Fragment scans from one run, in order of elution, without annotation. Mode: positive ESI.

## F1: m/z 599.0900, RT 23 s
335.0058 | 999
216.9782 | 863
467.0497 | 220
198.9686 | 52
331.0079 | 51

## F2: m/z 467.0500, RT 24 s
216.9783 | 999
335.0060 | 875
257.0768 | 205
198.9676 | 82
336.0077 | 59

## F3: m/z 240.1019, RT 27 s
240.1021 | 999
216.9778 | 111
84.9597 | 17
188.9243 | 14
72.0811 | 13
181.0473 | 12
62.9787 | 9

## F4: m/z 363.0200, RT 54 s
217.9926 | 999
363.0191 | 899
218.9955 | 86
199.9820 | 72
130.9417 | 56
61.0112 | 53
149.0180 | 47
62.9506 | 43

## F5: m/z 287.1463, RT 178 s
287.1460 | 999
215.1256 | 257
208.8833 | 221
264.8721 | 208
226.8933 | 99
228.1192 | 53
111.0175 | 44
80.0107 | 43
71.0449 | 41

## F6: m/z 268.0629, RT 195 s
245.0471 | 999
227.0364 | 504
142.9791 | 154
268.0629 | 97
250.0518 | 53
84.9600 | 49

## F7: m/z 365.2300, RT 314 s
365.2301 | 999
138.0551 | 104
179.9392 | 72

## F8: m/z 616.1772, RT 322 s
616.1774 | 999
557.1635 | 575
498.1501 | 188
558.1658 | 120
86.0965 | 43
499.1510 | 26

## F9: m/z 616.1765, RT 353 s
616.1770 | 999
557.1609 | 504
498.1520 | 119
288.2214 | 67
338.2408 | 65
315.2684 | 54
56.0769 | 43
52.9611 | 43
63.9827 | 42

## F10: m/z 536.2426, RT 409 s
213.9561 | 999
269.9829 | 558
173.0811 | 202
195.9457 | 180
226.9398 | 73
445.9072 | 60
212.1709 | 56
78.0241 | 53
448.0701 | 53
251.9718 | 51
214.0211 | 50
239.0075 | 49
82.0629 | 45

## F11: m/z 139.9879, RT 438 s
116.9719 | 999
57.9352 | 180
72.9374 | 137
98.9613 | 101
113.9637 | 87
56.9427 | 65
139.9879 | 51
90.9477 | 43

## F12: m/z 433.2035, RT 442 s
359.1673 | 999
72.9375 | 223
178.9794 | 130
90.9477 | 103
360.1701 | 86
357.1501 | 80
415.1935 | 76
70.9581 | 67
154.9791 | 64
55.9349 | 60
227.0522 | 59
169.0264 | 56
192.9951 | 54

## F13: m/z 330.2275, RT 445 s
171.0140 | 999
239.1122 | 442
153.0028 | 290
266.8734 | 281
284.8833 | 226
315.1750 | 225
265.8739 | 224
226.8783 | 200
307.2108 | 169
221.1026 | 147
155.0198 | 132
244.8885 | 86
57.9352 | 56
264.8727 | 55
223.1173 | 52
137.0080 | 50
292.8382 | 49
172.0150 | 46

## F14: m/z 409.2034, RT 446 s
335.1666 | 999
169.0261 | 452
112.9998 | 324
333.1515 | 223
336.1690 | 121
331.1343 | 104
97.1014 | 44

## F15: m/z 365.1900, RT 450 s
301.1457 | 999
319.1564 | 447
281.1194 | 278
283.1348 | 167
299.1296 | 126
279.1040 | 112
302.1483 | 89
324.1609 | 81

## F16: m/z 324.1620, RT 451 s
301.1457 | 999
319.1572 | 485
281.1207 | 432
279.1032 | 206
299.1310 | 196
283.1360 | 147
241.8838 | 73
90.9479 | 69
302.1491 | 63
281.1493 | 49
72.9374 | 49
259.8940 | 42

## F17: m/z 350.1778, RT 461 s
309.1506 | 999
327.1616 | 639
307.1349 | 461
305.1196 | 101
310.1533 | 90
328.1643 | 72
72.9375 | 62
350.1778 | 57
325.1458 | 51
90.9478 | 41

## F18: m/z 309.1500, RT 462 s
309.1507 | 999
307.1352 | 866
72.9374 | 227
305.1201 | 213
90.9479 | 124
70.9581 | 85
128.9635 | 75
55.9349 | 68
151.0204 | 64
81.0700 | 62
303.1052 | 56
237.0578 | 52
165.0361 | 52

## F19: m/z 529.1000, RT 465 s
383.1673 | 999
72.9375 | 239
384.1714 | 181
59.0495 | 102
227.0526 | 65
90.9475 | 55
161.8657 | 49
87.0940 | 45

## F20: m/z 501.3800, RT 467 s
501.3775 | 999
86.0965 | 111
190.8412 | 105

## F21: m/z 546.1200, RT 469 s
359.1671 | 999
360.1714 | 149
72.9375 | 114
70.9581 | 44

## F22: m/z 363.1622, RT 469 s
363.1625 | 999
231.0320 | 895
191.0007 | 846
142.9800 | 639
225.0219 | 593
213.0220 | 564
187.0060 | 487
176.9859 | 460
205.0163 | 423
227.0371 | 399
159.0114 | 379
171.0110 | 358
132.9957 | 347
185.0267 | 335
267.0684 | 321
144.9955 | 309
201.0221 | 292
265.0535 | 286
203.0012 | 279
193.0324 | 260
168.9958 | 235
172.9906 | 227

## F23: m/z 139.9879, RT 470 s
116.9719 | 999
57.9352 | 175
72.9374 | 121
98.9613 | 108
113.9637 | 78
56.9427 | 63
139.9878 | 49

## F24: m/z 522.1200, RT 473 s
335.1664 | 999
333.1501 | 259
336.1690 | 140
331.1355 | 79
481.0988 | 60
499.1120 | 50
420.1277 | 43

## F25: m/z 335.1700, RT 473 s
335.1666 | 999
333.1508 | 324
331.1352 | 114
72.9374 | 69
237.0573 | 50
283.1147 | 50
255.0671 | 44
90.9477 | 35
329.1195 | 33
55.9349 | 32
281.0983 | 27
128.9633 | 25
70.9582 | 24
243.0671 | 23
285.1291 | 18
178.9787 | 17
144.9587 | 15
56.9427 | 15
67.0546 | 15
215.0525 | 14
71.9295 | 14
241.0493 | 13

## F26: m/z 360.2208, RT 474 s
319.1948 | 999
337.2046 | 550
320.1984 | 127
319.2299 | 60
338.2102 | 43

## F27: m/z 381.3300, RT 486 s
381.3307 | 999
129.0477 | 110
145.0425 | 101
270.1272 | 72
172.2169 | 72
347.1881 | 65
201.2353 | 56
55.0595 | 49

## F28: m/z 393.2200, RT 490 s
329.1773 | 999
309.1505 | 352
311.1653 | 339
347.1900 | 289
307.1360 | 232
327.1638 | 77
330.1818 | 66
352.1933 | 55
348.1925 | 53
342.8052 | 52
129.9057 | 49
164.9452 | 42

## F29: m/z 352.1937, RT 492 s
329.1775 | 999
309.1511 | 434
307.1355 | 307
311.1664 | 269
347.1886 | 268
327.1619 | 188
330.1811 | 116
72.9374 | 89
90.9478 | 58
352.1936 | 53
325.1455 | 49
70.9582 | 44
305.1188 | 42

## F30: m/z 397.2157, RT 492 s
333.1732 | 999
175.0060 | 718
176.9855 | 688
191.0012 | 672
315.1626 | 657
160.9905 | 497
351.1849 | 443
179.0014 | 343
118.9676 | 308
132.9957 | 278
189.0220 | 273
118.9803 | 252
172.9903 | 248
147.0113 | 224
187.0064 | 190
197.0636 | 189
332.1808 | 187
201.0228 | 177
205.0171 | 171
211.0793 | 161
144.9960 | 152
183.0481 | 152

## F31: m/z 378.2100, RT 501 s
337.1825 | 999
355.1933 | 605
335.1669 | 473
333.1513 | 122
338.1857 | 108
356.1964 | 71
72.9375 | 64
336.1688 | 62
378.2092 | 57
353.1779 | 49

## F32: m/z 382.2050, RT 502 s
191.0007 | 999
187.0063 | 594
176.9852 | 537
205.0165 | 524
341.1805 | 505
201.0220 | 281
172.9903 | 242
339.1647 | 165
132.9961 | 144
169.0314 | 118
197.0642 | 115
185.0106 | 103
340.1879 | 90
129.0486 | 90
173.0268 | 83
243.0673 | 76
350.6646 | 76
144.9958 | 71
271.8137 | 69
350.7494 | 68
155.0168 | 68
159.0116 | 67

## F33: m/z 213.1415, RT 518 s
213.1420 | 999
149.9405 | 913
131.9298 | 691
145.0430 | 313
129.0477 | 277
195.1317 | 239
121.9567 | 231
197.1100 | 134
148.9687 | 121
172.9568 | 108
90.9034 | 54
130.9582 | 50
208.8827 | 48
148.9443 | 45
141.0014 | 41
88.0755 | 37

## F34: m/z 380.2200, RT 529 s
357.2090 | 999
335.1667 | 405
337.1821 | 375
339.1992 | 350
375.2199 | 197
355.1945 | 146
72.9374 | 61
152.0790 | 45
67.0547 | 44
244.7809 | 42

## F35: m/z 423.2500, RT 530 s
189.0057 | 999
359.2097 | 955
174.9900 | 816
173.0107 | 716
341.1985 | 624
158.9951 | 443
177.0054 | 442
116.9720 | 376
203.0207 | 301
185.0114 | 294
377.2200 | 294
181.0522 | 269
116.9842 | 257
187.0266 | 256
131.0002 | 238
145.0157 | 216
195.0677 | 210
170.9954 | 207
199.0259 | 206
167.0364 | 175
358.2114 | 166
191.0213 | 165

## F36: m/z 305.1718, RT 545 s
305.1733 | 999
91.0545 | 106
154.8944 | 64
58.0658 | 49

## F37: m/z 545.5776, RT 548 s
545.5752 | 999
88.0758 | 104
240.0422 | 75
183.1871 | 65

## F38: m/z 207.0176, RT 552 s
115.9641 | 999
133.9747 | 235
184.0016 | 105
165.9906 | 85
165.1133 | 56
116.9725 | 45

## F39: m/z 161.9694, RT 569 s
105.0334 | 999
119.9570 | 825
111.9688 | 622
152.0406 | 462
122.0713 | 419
99.0271 | 385

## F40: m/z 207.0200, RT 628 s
115.9641 | 999
133.9747 | 191
184.0008 | 100

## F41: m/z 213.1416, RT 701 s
213.1418 | 999
145.0429 | 372
195.1313 | 182
129.0477 | 164
197.1108 | 67
147.0223 | 55
131.0273 | 51
140.8942 | 42
88.9374 | 41
97.0659 | 41
95.0011 | 39

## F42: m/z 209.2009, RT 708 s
117.9595 | 999
209.2013 | 234
135.9701 | 222
185.9969 | 99
167.9864 | 73
115.9592 | 68
133.9698 | 67
118.9674 | 44

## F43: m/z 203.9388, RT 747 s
203.9386 | 999
185.9280 | 377
84.9598 | 244
180.8888 | 125
192.9111 | 90
67.8951 | 52
115.9017 | 51

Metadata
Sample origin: Mus musculus
MS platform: Q Exactive
Preparation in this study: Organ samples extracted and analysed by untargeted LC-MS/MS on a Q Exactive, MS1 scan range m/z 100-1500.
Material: lung
Sex: female
Project: ABX 3D Mouse Plates 22-28
